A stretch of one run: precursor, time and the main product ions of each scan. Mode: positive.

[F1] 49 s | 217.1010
idx	M/Z	Abund (%)
1	217.0985	100
2	215.0263	16
3	199.0928	15
4	197.0056	24
5	191.0453	11
6	174.9774	14
7	160.9871	15
8	105.0262	20
9	91.0553	17
10	83.0510	16

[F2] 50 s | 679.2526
idx	M/Z	Abund (%)
1	366.1391	21
2	365.1327	100
3	340.0696	3
4	339.1210	4
5	338.1148	10
6	337.1045	76
7	337.0484	5
8	332.8496	4

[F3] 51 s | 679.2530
idx	M/Z	Abund (%)
1	366.1422	27
2	365.1339	100
3	365.0809	20
4	339.1089	4
5	338.0955	33
6	337.1027	72
7	322.9412	3
8	277.0942	3
9	252.9572	4
10	232.1525	4

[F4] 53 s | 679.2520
idx	M/Z	Abund (%)
1	366.1331	24
2	365.1319	100
3	338.1051	9
4	337.1025	58
5	337.0554	4
6	337.0029	5

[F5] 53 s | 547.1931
idx	M/Z	Abund (%)
1	475.0668	4
2	399.0771	4
3	375.0729	5
4	365.1224	3
5	355.2059	4
6	339.2253	7
7	339.1970	5
8	339.1094	6
9	338.1021	24
10	338.0255	4
11	337.1013	100
12	337.0248	12
13	336.7229	3
14	273.9412	5
15	235.0784	4
16	234.0721	9
17	233.0750	21
18	113.9525	5

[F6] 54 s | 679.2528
idx	M/Z	Abund (%)
1	367.1599	4
2	366.1420	14
3	365.1333	100
4	338.0997	7
5	337.1013	46

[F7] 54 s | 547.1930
idx	M/Z	Abund (%)
1	503.0131	4
2	338.1040	15
3	337.1033	100
4	337.0269	5
5	311.0365	3
6	303.1231	3
7	265.0235	3
8	261.1039	5
9	257.0496	3
10	233.0696	19
11	206.0269	4
12	115.0389	4

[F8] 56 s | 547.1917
idx	M/Z	Abund (%)
1	430.2975	3
2	354.0686	5
3	339.0869	5
4	338.1093	20
5	337.1041	100
6	281.0389	3
7	234.0730	4
8	234.0516	3
9	233.0707	21
10	216.0636	4

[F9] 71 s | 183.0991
idx	M/Z	Abund (%)
1	167.1042	82
2	164.0706	66
3	159.9684	100

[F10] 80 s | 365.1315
idx	M/Z	Abund (%)
1	365.1313	100
2	363.2509	9
3	267.0447	7
4	243.1029	6
5	235.0470	5

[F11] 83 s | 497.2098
idx	M/Z	Abund (%)
1	339.1200	7
2	338.3958	5
3	338.1056	43
4	338.0540	11
5	337.9174	11
6	337.1032	100
7	331.1399	11
8	286.9345	4
9	261.1041	10
10	215.0123	10
11	174.9959	15
12	149.0635	7

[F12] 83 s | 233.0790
idx	M/Z	Abund (%)
1	233.1284	5
2	233.0747	100

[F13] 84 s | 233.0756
idx	M/Z	Abund (%)
1	233.0831	100
2	233.0569	41

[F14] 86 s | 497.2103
idx	M/Z	Abund (%)
1	479.2747	6
2	357.0787	4
3	355.2235	9
4	338.1022	19
5	338.0375	9
6	337.1065	100
7	337.0500	15
8	183.1009	6

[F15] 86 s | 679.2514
idx	M/Z	Abund (%)
1	368.1693	4
2	367.0379	6
3	366.3153	4
4	366.1338	11
5	365.1316	100
6	365.0659	15
7	365.0279	4
8	365.0069	4
9	363.8873	3
10	338.0839	10
11	337.0989	57
12	336.9301	4

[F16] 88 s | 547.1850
idx	M/Z	Abund (%)
1	409.0468	9
2	407.0631	10
3	385.1546	6
4	339.0957	9
5	338.1195	16
6	338.0913	27
7	337.1001	100
8	337.0390	6
9	317.9995	11
10	309.1619	13
11	289.0620	7
12	234.0933	11
13	222.0715	12
14	195.0616	10
15	142.9241	7

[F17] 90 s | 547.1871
idx	M/Z	Abund (%)
1	527.0145	7
2	481.1911	6
3	407.0180	4
4	389.0426	5
5	365.1284	10
6	338.0962	9
7	338.0528	6
8	338.0264	8
9	337.0975	100
10	337.0580	5
11	331.0104	4
12	234.1084	8
13	233.0744	11
14	212.0980	10

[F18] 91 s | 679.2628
idx	M/Z	Abund (%)
1	491.2203	3
2	453.2825	4
3	398.9921	5
4	367.1449	5
5	367.1015	5
6	366.1377	17
7	365.1364	100
8	365.0593	12
9	339.0562	3
10	338.0925	10
11	337.1650	4
12	337.1014	75
13	337.0452	7
14	280.0394	4
15	258.0356	4

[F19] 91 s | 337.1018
idx	M/Z	Abund (%)
1	337.0992	100
2	181.0750	4
3	141.1380	3
4	140.8344	4

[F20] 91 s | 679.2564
idx	M/Z	Abund (%)
1	407.0627	3
2	367.1079	4
3	366.1326	17
4	365.1351	100
5	365.0103	3
6	338.0970	12
7	337.2243	5
8	337.1871	5
9	337.1030	71
10	337.0316	4
11	296.9827	3
12	243.0925	4
13	138.1492	4

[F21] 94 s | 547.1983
idx	M/Z	Abund (%)
1	365.1206	13
2	339.1083	11
3	338.1124	34
4	338.0591	11
5	337.0957	100
6	337.0445	8
7	314.2723	4
8	233.0733	12
9	233.0023	11
10	230.1624	5
11	185.1163	12

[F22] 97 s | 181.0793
idx	M/Z	Abund (%)
1	181.0814	100
2	159.9538	10
3	93.0671	5

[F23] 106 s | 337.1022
idx	M/Z	Abund (%)
1	337.1038	100
2	125.1159	2

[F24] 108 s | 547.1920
idx	M/Z	Abund (%)
1	366.1214	7
2	339.0784	6
3	338.1078	14
4	337.9775	5
5	337.4092	3
6	337.2755	5
7	337.2555	4
8	337.1935	5
9	337.1084	100
10	337.0779	47
11	337.0286	12
12	313.2177	5
13	275.0400	6
14	233.0824	12
15	232.9884	6
16	205.0795	8
17	187.0201	9

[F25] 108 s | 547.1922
idx	M/Z	Abund (%)
1	526.9982	12
2	513.1487	12
3	455.3133	10
4	365.0901	10
5	339.0425	12
6	338.2535	12
7	338.1046	22
8	337.1013	100
9	337.0487	21
10	280.0520	7
11	233.0842	26
12	233.0583	15
13	186.1488	15

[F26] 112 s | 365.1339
idx	M/Z	Abund (%)
1	365.1306	100
2	363.0335	8
3	359.2379	7
4	323.1099	6
5	286.2143	3
6	283.0833	6
7	243.0964	5
8	199.0827	7
9	191.0561	7
10	92.0581	2

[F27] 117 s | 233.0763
idx	M/Z	Abund (%)
1	233.3447	4
2	233.0710	100
3	233.0354	19

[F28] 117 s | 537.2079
idx	M/Z	Abund (%)
1	406.0826	8
2	365.1251	6
3	365.0941	5
4	348.1009	7
5	338.8478	5
6	338.7375	4
7	338.1459	7
8	338.1073	21
9	338.0798	10
10	338.0528	11
11	337.1013	100
12	337.0273	13
13	325.7205	5
14	309.8815	6
15	255.0531	5
16	243.0866	4
17	226.1156	5
18	225.1148	16
19	207.0919	6
20	185.1166	6

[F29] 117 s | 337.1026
idx	M/Z	Abund (%)
1	337.5316	4
2	337.1023	100
3	337.0552	17
4	337.0082	11

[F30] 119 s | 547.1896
idx	M/Z	Abund (%)
1	505.3651	4
2	501.5590	3
3	349.1958	11
4	345.1543	8
5	339.0855	4
6	338.1087	24
7	337.1028	100
8	337.0423	9
9	336.9872	8
10	290.3362	9
11	287.0551	10
12	284.0276	12
13	282.9762	6
14	233.0794	26
15	184.1290	10

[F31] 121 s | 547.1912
idx	M/Z	Abund (%)
1	526.3491	6
2	518.1625	6
3	475.0859	9
4	347.2448	7
5	339.0887	9
6	338.1040	15
7	338.0729	6
8	338.0379	8
9	337.3415	7
10	337.1012	100
11	328.0909	5
12	285.0471	10
13	261.1088	8
14	233.0767	22
15	198.9736	4

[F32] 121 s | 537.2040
idx	M/Z	Abund (%)
1	514.0722	6
2	338.0767	11
3	337.1530	7
4	337.0989	100
5	337.0332	9
6	335.1861	6
7	318.1856	8
8	211.1424	6

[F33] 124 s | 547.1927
idx	M/Z	Abund (%)
1	378.1016	10
2	363.0154	6
3	347.0405	5
4	339.2195	4
5	339.0970	4
6	338.1040	22
7	338.0552	11
8	337.1060	100
9	337.0359	10
10	335.1755	6
11	326.1454	7
12	290.0393	6
13	283.1602	8
14	283.1412	10
15	283.1064	8
16	263.0465	9
17	257.1166	9
18	233.0642	14
19	232.0995	7
20	209.0914	5
21	204.1452	7
22	149.0600	6

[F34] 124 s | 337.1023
idx	M/Z	Abund (%)
1	267.1013	96
2	261.0115	57
3	209.1147	64
4	119.0778	100

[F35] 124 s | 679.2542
idx	M/Z	Abund (%)
1	378.0721	4
2	371.0716	4
3	367.1487	3
4	367.0721	3
5	366.1282	21
6	366.0682	4
7	365.1331	100
8	365.0889	10
9	365.0234	6
10	339.1140	3
11	338.0837	15
12	337.1009	67
13	283.0300	3
14	127.0752	4

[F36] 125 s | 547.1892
idx	M/Z	Abund (%)
1	528.2409	5
2	449.2253	6
3	380.0756	5
4	349.1331	4
5	338.1149	21
6	338.0662	9
7	337.1003	100
8	337.0421	15
9	233.0605	24
10	225.0727	10
11	223.0127	7
12	201.1243	9
13	185.9704	6
14	160.9907	7

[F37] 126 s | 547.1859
idx	M/Z	Abund (%)
1	365.1530	8
2	347.1528	8
3	347.1215	10
4	339.1109	8
5	339.0913	9
6	338.1342	10
7	338.0976	24
8	337.1017	100
9	337.0471	21
10	337.0039	12
11	335.1858	12
12	334.9692	11
13	306.9982	9
14	241.0308	9
15	233.1517	11
16	233.0841	12
17	233.0603	14
18	225.0455	11
19	217.9936	14
20	203.0184	19
21	184.1032	13
22	163.0784	9

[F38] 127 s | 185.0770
idx	M/Z	Abund (%)
1	185.0806	100
2	166.1135	14
3	153.0544	17
4	141.0901	15

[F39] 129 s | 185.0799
idx	M/Z	Abund (%)
1	153.0440	100
2	151.2838	57

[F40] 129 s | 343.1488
idx	M/Z	Abund (%)
1	319.3800	10
2	309.0736	6
3	241.0717	12
4	193.0579	22
5	181.0510	3
6	180.0927	25
7	168.1013	20
8	164.0730	37
9	163.0753	100
10	163.0179	16
11	162.0551	12
12	129.0796	12
13	127.0327	19
14	105.0361	29

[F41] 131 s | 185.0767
idx	M/Z	Abund (%)
1	185.0756	100
2	170.0591	8
3	169.0892	8
4	167.8515	2
5	167.0931	10
6	154.0654	10
7	153.0569	21
8	138.0200	7
9	126.0616	20

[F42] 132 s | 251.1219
idx	M/Z	Abund (%)
1	251.2003	8
2	251.1192	100
3	251.0788	24
4	250.9991	14

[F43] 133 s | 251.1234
idx	M/Z	Abund (%)
1	251.1254	100
2	251.0711	43

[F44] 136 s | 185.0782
idx	M/Z	Abund (%)
1	185.0774	100
2	154.0465	12
3	153.0497	40
4	141.0914	14
5	125.0357	12

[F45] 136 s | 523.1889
idx	M/Z	Abund (%)
1	503.1540	10
2	498.9935	11
3	441.0656	14
4	433.0988	10
5	365.1176	14
6	363.0783	13
7	342.8871	10
8	339.1272	10
9	338.1129	42
10	337.0947	100
11	337.0397	11
12	319.2157	14
13	313.0526	11
14	307.0796	9
15	241.1125	10
16	229.0206	9
17	226.1154	8
18	209.0750	27
19	209.0410	12
20	185.0792	11
21	180.0706	13
22	153.0194	14

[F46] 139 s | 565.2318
idx	M/Z	Abund (%)
1	563.2587	3
2	562.2709	4
3	366.1200	5
4	365.1531	3
5	365.1020	3
6	341.1774	3
7	340.1018	3
8	339.1239	4
9	338.1059	4
10	337.0963	16
11	307.1168	3
12	253.1286	3
13	252.1230	11
14	252.0878	9
15	251.1223	100
16	227.0903	3
17	223.0495	4
18	165.0300	6

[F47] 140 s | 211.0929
idx	M/Z	Abund (%)
1	193.0568	14
2	153.0892	15
3	152.0906	17
4	151.0983	16
5	149.0604	100
6	109.0684	16
7	105.0680	16
8	105.0341	24
9	99.0471	16
10	99.0351	19
11	96.0441	24
12	95.0316	4

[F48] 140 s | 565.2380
idx	M/Z	Abund (%)
1	517.2703	5
2	514.1204	6
3	405.0702	7
4	365.1422	9
5	364.0893	6
6	357.0486	6
7	356.2104	7
8	353.1949	10
9	351.1110	6
10	341.1452	5
11	340.1308	6
12	338.0934	6
13	337.0953	30
14	337.0577	8
15	329.1400	5
16	329.0882	6
17	307.1408	6
18	307.0961	9
19	252.1296	15
20	251.1215	100
21	249.1232	6
22	235.0798	6

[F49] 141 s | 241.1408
idx	M/Z	Abund (%)
1	234.9696	51
2	225.1082	84
3	215.0025	64
4	202.0421	79
5	200.0444	23
6	199.0895	43
7	197.0416	40
8	197.0015	54
9	177.0769	100
10	163.0785	89
11	151.0191	49
12	99.0337	83

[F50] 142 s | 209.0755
idx	M/Z	Abund (%)
1	209.0746	100
2	202.0841	9
3	169.1199	12
4	149.0373	17
5	105.0348	18
6	95.0478	12

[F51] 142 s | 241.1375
idx	M/Z	Abund (%)
1	241.1395	100
2	239.1343	11
3	223.1000	16
4	211.1318	13
5	187.0499	5
6	178.9964	17
7	123.0733	13

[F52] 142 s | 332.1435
idx	M/Z	Abund (%)
1	307.0876	14
2	295.1576	8
3	194.9051	15
4	185.0466	8
5	151.0848	12
6	150.0620	29
7	149.0577	100
8	149.0284	26

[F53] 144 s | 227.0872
idx	M/Z	Abund (%)
1	227.0880	100
2	211.1245	7
3	209.1060	15
4	209.0794	14
5	195.0595	12
6	181.0487	18
7	180.1114	9
8	165.0474	7
9	155.0598	8
10	105.0306	13
11	99.0443	13

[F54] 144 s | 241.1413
idx	M/Z	Abund (%)
1	225.1071	66
2	207.1091	79
3	183.0904	59
4	181.1059	15
5	179.1341	68
6	171.0105	72
7	167.0645	58
8	167.0075	54
9	153.0988	39
10	109.0888	100

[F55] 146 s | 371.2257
idx	M/Z	Abund (%)
1	369.3795	13
2	369.1856	49
3	364.7192	27
4	355.1193	56
5	327.2041	59
6	285.2953	42
7	285.2444	30
8	283.1612	57
9	240.1185	95
10	222.1276	100
11	217.0514	26
12	203.1509	65
13	177.1090	78
14	175.0869	59
15	165.0540	44
16	133.0827	65
17	132.1023	43
18	89.0577	67

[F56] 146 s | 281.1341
idx	M/Z	Abund (%)
1	281.1319	100
2	275.0520	21
3	265.2482	36
4	265.2148	34
5	265.1460	34
6	264.1308	28
7	259.0274	37
8	248.0873	34
9	223.0893	28
10	217.0887	45
11	197.1870	28
12	177.1588	16
13	163.1434	42
14	125.9962	34

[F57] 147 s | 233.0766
idx	M/Z	Abund (%)
1	233.0753	100
2	231.2947	7
3	223.0038	9
4	214.0785	10
5	181.0749	9
6	166.1016	8
7	95.0867	7

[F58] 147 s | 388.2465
idx	M/Z	Abund (%)
1	388.2523	45
2	372.2386	9
3	371.2246	100
4	352.1164	12
5	338.1905	7
6	327.1973	11
7	287.1165	10
8	283.1664	10
9	263.0955	8
10	226.1510	9
11	226.1215	8
12	207.1491	16
13	195.0950	9
14	177.1075	10
15	167.0752	10
16	149.0526	13
17	147.0610	9
18	137.1009	16
19	134.0876	9
20	133.0730	14
21	111.0787	9
22	89.0399	11

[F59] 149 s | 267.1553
idx	M/Z	Abund (%)
1	267.1538	100
2	265.1136	16
3	250.1091	16
4	249.1135	78
5	249.0894	34
6	230.0382	19
7	205.1134	24
8	197.0072	20
9	191.0957	35
10	189.1024	20
11	188.0771	23
12	187.0789	17
13	168.0526	23
14	151.0421	15
15	109.0657	34

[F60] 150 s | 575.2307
idx	M/Z	Abund (%)
1	483.0963	13
2	415.1071	13
3	366.1394	47
4	365.1373	100
5	365.0642	20
6	339.0991	12
7	337.1041	46
8	318.1032	13
9	299.1372	14
10	295.0539	15
11	281.1251	12
12	274.1198	14
13	271.0942	14
14	265.0706	14
15	264.1603	14
16	261.1081	30
17	250.0382	12
18	243.1062	14
19	210.0133	17
20	181.0478	29
21	163.0335	19
22	123.0358	15

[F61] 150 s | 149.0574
idx	M/Z	Abund (%)
1	105.0337	100

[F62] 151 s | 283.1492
idx	M/Z	Abund (%)
1	283.1477	100
2	281.1381	10
3	266.1408	10
4	265.2499	17
5	265.1816	9
6	264.1801	12
7	263.2096	8
8	256.2254	6
9	245.2382	7
10	234.0780	8
11	228.2376	10
12	213.1890	7
13	201.1166	6
14	196.1148	7
15	167.1334	9
16	167.0708	7
17	160.9886	8
18	157.0453	7
19	149.1338	10
20	124.1181	7
21	123.0752	6
22	85.0337	9

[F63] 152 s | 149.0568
idx	M/Z	Abund (%)
1	121.0999	72
2	105.0325	100

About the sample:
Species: Homo sapiens
Mass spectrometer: maXis
Sample: extract: 80% methanol; material: skin swab; clinical group: deceased; treatment: decomposition of donor body outdoors; method: reverse phase C18, positive ESI, maXis II
Dataset: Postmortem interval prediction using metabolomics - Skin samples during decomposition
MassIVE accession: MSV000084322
